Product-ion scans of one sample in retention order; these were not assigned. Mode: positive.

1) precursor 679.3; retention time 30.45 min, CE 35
m_z: [271.3, 273.3, 283.3, 315.1, 409.3, 435.4, 436.6, 437.4, 451.1, 453.1, 455.4, 457.2, 459.1, 464.3, 468.2, 469.4, 485.1, 486.3, 487.3, 611.4, 628.8, 629.4, 631.3, 633.4, 643.2, 647.3, 660.4, 661.3]
abundance: [19, 46, 61, 19, 19, 21, 22, 100, 14, 8, 36, 13, 9, 9, 14, 69, 11, 62, 99, 23, 17, 46, 19, 11, 23, 98, 10, 12]

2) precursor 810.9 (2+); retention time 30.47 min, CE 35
m_z: [308.2, 421.4, 666.2, 667.1, 679.8, 680.4, 681.1, 722.7, 723.7, 727.4, 728.0, 736.6, 737.6, 780.5, 788.1, 789.1, 792.9, 793.8, 994.5, 1065.5, 1066.6, 1136.7, 1164.5, 1165.6, 1166.7, 1221.7, 1222.7, 1223.6]
abundance: [3, 3, 15, 5, 28, 23, 13, 16, 6, 2, 4, 100, 17, 2, 16, 4, 3, 6, 4, 11, 4, 3, 19, 10, 4, 9, 7, 2]

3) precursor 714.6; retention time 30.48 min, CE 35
m_z: [516.5, 534.4, 552.3, 696.4, 697.5]
abundance: [3, 17, 2, 100, 4]

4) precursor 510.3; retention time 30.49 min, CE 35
m_z: [215.3, 223.9, 269.1, 299.5, 317.4, 320.3, 331.1, 333.6, 351.3, 369.2, 370.6, 374.3, 378.9, 392.4, 413.6, 414.3, 424.7, 426.0, 449.1, 456.2, 465.2, 473.2, 474.5, 475.5, 476.3, 491.6, 492.5, 493.5]
abundance: [5, 13, 33, 3, 4, 5, 3, 5, 56, 6, 5, 7, 3, 100, 3, 3, 3, 4, 10, 16, 3, 3, 24, 3, 27, 8, 37, 6]

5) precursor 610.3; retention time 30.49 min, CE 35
m_z: [174.1, 192.1, 195.1, 224.3, 236.1, 337.3, 365.3, 366.3, 368.2, 369.4, 380.3, 395.3, 396.6, 397.3, 398.4, 399.3, 404.1, 413.3, 434.3, 436.2, 437.4, 448.3, 449.3, 450.3, 577.4, 578.5, 591.4, 592.3]
abundance: [3, 3, 17, 3, 9, 2, 14, 4, 15, 4, 3, 4, 9, 100, 22, 4, 3, 2, 4, 17, 4, 93, 20, 4, 23, 9, 2, 3]

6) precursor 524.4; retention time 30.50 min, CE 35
m_z: [184.2, 185.1, 383.4, 504.4, 506.5, 507.5]
abundance: [44, 3, 1, 2, 100, 27]

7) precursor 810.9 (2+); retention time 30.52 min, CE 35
m_z: [308.1, 456.5, 538.2, 555.4, 665.9, 666.6, 680.1, 681.1, 722.6, 727.7, 728.7, 736.7, 737.5, 738.1, 780.4, 788.2, 789.1, 793.3, 794.2, 994.5, 1065.6, 1066.5, 1164.6, 1165.7, 1166.6, 1221.6, 1222.6, 1223.7]
abundance: [3, 3, 2, 2, 11, 12, 66, 10, 16, 5, 2, 100, 14, 3, 3, 18, 4, 8, 4, 5, 8, 5, 18, 12, 5, 9, 6, 3]

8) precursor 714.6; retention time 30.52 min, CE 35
m_z: [516.6, 534.4, 551.9, 696.4, 697.5]
abundance: [2, 16, 1, 100, 2]

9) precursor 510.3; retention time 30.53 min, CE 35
m_z: [197.4, 215.4, 224.1, 241.5, 243.4, 251.3, 264.2, 269.1, 277.3, 296.1, 317.2, 333.4, 351.4, 369.4, 374.0, 392.2, 392.9, 413.2, 447.1, 448.5, 449.3, 452.8, 472.0, 474.2, 476.1, 491.5, 492.3, 493.5]
abundance: [5, 5, 7, 5, 4, 7, 6, 21, 3, 3, 4, 24, 41, 22, 26, 100, 4, 5, 4, 4, 4, 7, 4, 13, 29, 3, 56, 15]

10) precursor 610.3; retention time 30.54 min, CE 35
m_z: [192.3, 195.1, 236.3, 242.4, 348.3, 365.3, 366.3, 367.3, 368.3, 369.4, 380.5, 395.3, 397.2, 398.3, 399.3, 404.3, 434.3, 435.7, 436.3, 437.3, 448.3, 449.3, 450.2, 577.3, 578.4, 579.4, 591.5, 592.4]
abundance: [2, 13, 7, 2, 3, 11, 4, 2, 9, 3, 2, 4, 100, 21, 4, 2, 3, 2, 11, 2, 87, 20, 5, 22, 10, 2, 3, 3]

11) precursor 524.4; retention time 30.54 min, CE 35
m_z: [184.2, 185.2, 383.3, 504.6, 506.4, 507.5]
abundance: [46, 2, 2, 1, 100, 29]

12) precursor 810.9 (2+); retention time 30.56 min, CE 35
m_z: [308.3, 665.8, 666.6, 679.9, 680.5, 681.6, 722.7, 723.6, 727.5, 728.3, 736.6, 737.6, 788.1, 789.1, 792.9, 793.7, 794.6, 994.6, 995.6, 1065.5, 1066.6, 1164.6, 1165.6, 1166.5, 1221.6, 1222.6, 1223.8, 1358.6]
abundance: [3, 7, 13, 35, 31, 4, 16, 3, 4, 4, 100, 18, 17, 4, 2, 6, 2, 4, 3, 8, 4, 16, 10, 3, 9, 5, 2, 2]

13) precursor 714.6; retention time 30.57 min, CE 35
m_z: [516.6, 534.5, 552.4, 696.4, 697.4]
abundance: [2, 16, 2, 100, 3]

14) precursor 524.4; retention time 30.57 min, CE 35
m_z: [184.1, 185.1, 492.6, 506.4, 507.6]
abundance: [42, 2, 1, 100, 25]

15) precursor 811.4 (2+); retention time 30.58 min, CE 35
m_z: [308.2, 439.3, 456.2, 665.8, 666.7, 679.8, 680.6, 681.5, 722.6, 723.8, 727.5, 728.2, 736.7, 737.6, 788.1, 789.2, 793.3, 793.9, 994.6, 995.5, 1065.6, 1066.6, 1164.6, 1165.6, 1166.6, 1221.6, 1222.6, 1223.7]
abundance: [3, 2, 2, 8, 8, 34, 34, 3, 15, 2, 4, 6, 100, 23, 14, 4, 7, 3, 4, 2, 9, 4, 20, 12, 3, 8, 6, 2]

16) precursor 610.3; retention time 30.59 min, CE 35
m_z: [174.3, 195.2, 224.3, 236.1, 335.7, 337.4, 348.2, 365.3, 366.3, 368.2, 369.2, 381.4, 395.4, 397.3, 398.3, 399.5, 434.3, 436.2, 437.3, 448.2, 449.3, 450.2, 577.3, 578.3, 579.3, 591.4, 592.5, 593.4]
abundance: [2, 12, 2, 7, 2, 2, 2, 10, 3, 10, 2, 2, 3, 100, 25, 4, 4, 15, 2, 84, 22, 3, 23, 7, 2, 3, 3, 2]

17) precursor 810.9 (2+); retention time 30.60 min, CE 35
m_z: [308.3, 666.2, 667.1, 679.9, 680.6, 681.7, 722.4, 723.1, 723.8, 727.5, 728.2, 736.4, 737.2, 787.9, 788.5, 789.2, 792.7, 793.7, 794.6, 994.4, 995.6, 1065.6, 1066.7, 1164.6, 1165.6, 1166.7, 1221.6, 1222.8]
abundance: [7, 32, 9, 78, 69, 5, 14, 21, 4, 6, 7, 100, 83, 11, 15, 5, 6, 12, 4, 7, 5, 14, 9, 36, 18, 7, 13, 11]

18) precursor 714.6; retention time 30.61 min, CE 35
m_z: [516.6, 534.4, 552.0, 696.4, 697.5]
abundance: [4, 17, 2, 100, 4]

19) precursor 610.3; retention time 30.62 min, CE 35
m_z: [174.3, 192.3, 195.1, 196.2, 224.2, 236.2, 336.3, 365.3, 366.3, 368.2, 369.2, 380.3, 395.4, 397.3, 398.4, 399.4, 404.2, 434.3, 436.3, 437.3, 448.3, 449.3, 450.3, 577.3, 578.3, 591.5, 592.4, 593.3]
abundance: [3, 2, 14, 3, 2, 9, 2, 15, 5, 11, 3, 2, 3, 100, 27, 4, 2, 4, 14, 3, 100, 23, 5, 23, 9, 2, 3, 2]

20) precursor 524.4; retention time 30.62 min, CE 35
m_z: [184.2, 185.0, 504.5, 506.5, 507.5]
abundance: [43, 2, 1, 100, 27]

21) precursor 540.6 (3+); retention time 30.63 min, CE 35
m_z: [456.3, 475.7, 482.0, 489.1, 491.4, 492.1, 498.1, 509.6, 510.4, 524.7, 525.7, 526.6, 583.1, 626.3, 680.0, 728.2, 736.6, 737.6, 808.4, 809.6]
abundance: [3, 1, 1, 1, 9, 1, 5, 8, 1, 2, 5, 2, 3, 3, 4, 1, 100, 19, 1, 1]

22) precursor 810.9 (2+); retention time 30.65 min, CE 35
m_z: [308.2, 421.2, 456.2, 665.8, 666.6, 680.1, 681.1, 713.9, 722.6, 723.7, 727.7, 735.8, 736.6, 737.6, 780.2, 788.1, 788.9, 793.2, 794.1, 994.4, 995.5, 1065.5, 1066.6, 1164.7, 1165.6, 1166.6, 1221.6, 1222.6]
abundance: [3, 2, 2, 13, 17, 62, 12, 2, 14, 2, 8, 3, 100, 24, 3, 19, 5, 10, 4, 5, 3, 9, 5, 20, 11, 4, 9, 7]

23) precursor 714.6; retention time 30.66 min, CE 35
m_z: [516.6, 534.5, 552.1, 696.4, 697.5]
abundance: [3, 19, 1, 100, 3]

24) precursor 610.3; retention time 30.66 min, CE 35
m_z: [174.2, 195.1, 224.2, 236.3, 348.1, 365.2, 366.3, 367.6, 368.3, 369.5, 380.3, 381.3, 395.4, 396.4, 397.3, 398.4, 399.3, 413.3, 434.4, 436.3, 437.3, 448.2, 449.2, 450.2, 577.3, 578.3, 579.3, 591.5]
abundance: [2, 13, 3, 10, 2, 15, 3, 2, 13, 2, 2, 2, 5, 7, 100, 22, 4, 2, 2, 13, 4, 95, 23, 4, 23, 9, 2, 2]

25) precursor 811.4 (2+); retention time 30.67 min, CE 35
m_z: [308.3, 439.3, 538.4, 555.4, 665.9, 666.6, 680.1, 680.9, 681.6, 722.4, 723.2, 727.9, 736.0, 736.7, 737.6, 788.3, 789.2, 792.8, 793.6, 994.6, 1065.6, 1066.6, 1164.6, 1165.6, 1166.6, 1221.6, 1222.6, 1223.6]
abundance: [4, 2, 2, 2, 10, 11, 66, 12, 3, 9, 9, 7, 2, 100, 20, 21, 5, 2, 6, 4, 9, 6, 20, 12, 5, 11, 6, 2]

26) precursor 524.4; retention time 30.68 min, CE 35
m_z: [165.7, 184.2, 185.2, 220.8, 504.3, 506.4, 507.5]
abundance: [1, 41, 1, 1, 2, 100, 23]

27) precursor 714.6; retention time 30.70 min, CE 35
m_z: [516.6, 534.4, 551.9, 696.4, 697.3]
abundance: [1, 15, 1, 100, 3]

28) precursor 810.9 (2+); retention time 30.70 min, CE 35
m_z: [308.3, 421.4, 456.4, 626.3, 657.3, 666.2, 667.1, 680.1, 681.1, 722.6, 723.7, 727.7, 736.7, 737.6, 788.1, 789.0, 792.7, 793.5, 994.5, 995.6, 1065.5, 1066.6, 1164.6, 1165.6, 1166.7, 1221.6, 1222.6, 1223.6]
abundance: [4, 2, 2, 2, 2, 19, 5, 53, 13, 16, 5, 7, 100, 17, 15, 4, 5, 8, 5, 2, 8, 5, 19, 13, 5, 10, 6, 2]

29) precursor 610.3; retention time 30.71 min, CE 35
m_z: [174.2, 192.3, 195.2, 196.2, 224.2, 236.2, 348.4, 365.2, 366.2, 368.3, 380.3, 381.4, 395.3, 396.3, 397.3, 398.4, 399.3, 434.3, 436.1, 437.3, 448.3, 449.3, 450.4, 577.3, 578.3, 579.3, 591.4, 592.3]
abundance: [3, 2, 17, 2, 2, 9, 3, 11, 5, 7, 3, 2, 6, 5, 100, 21, 4, 4, 14, 3, 93, 20, 2, 27, 7, 2, 3, 2]

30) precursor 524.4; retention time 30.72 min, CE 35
m_z: [184.1, 185.1, 258.2, 506.4, 507.5]
abundance: [42, 2, 1, 100, 30]

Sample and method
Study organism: Solanum melongena
Acquired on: LTQ-FT (Thermo Fisher Scientific)
This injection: tissue: flesh of fruit; organism: Solanum melongena; cultivar: Senryounigou
Dataset: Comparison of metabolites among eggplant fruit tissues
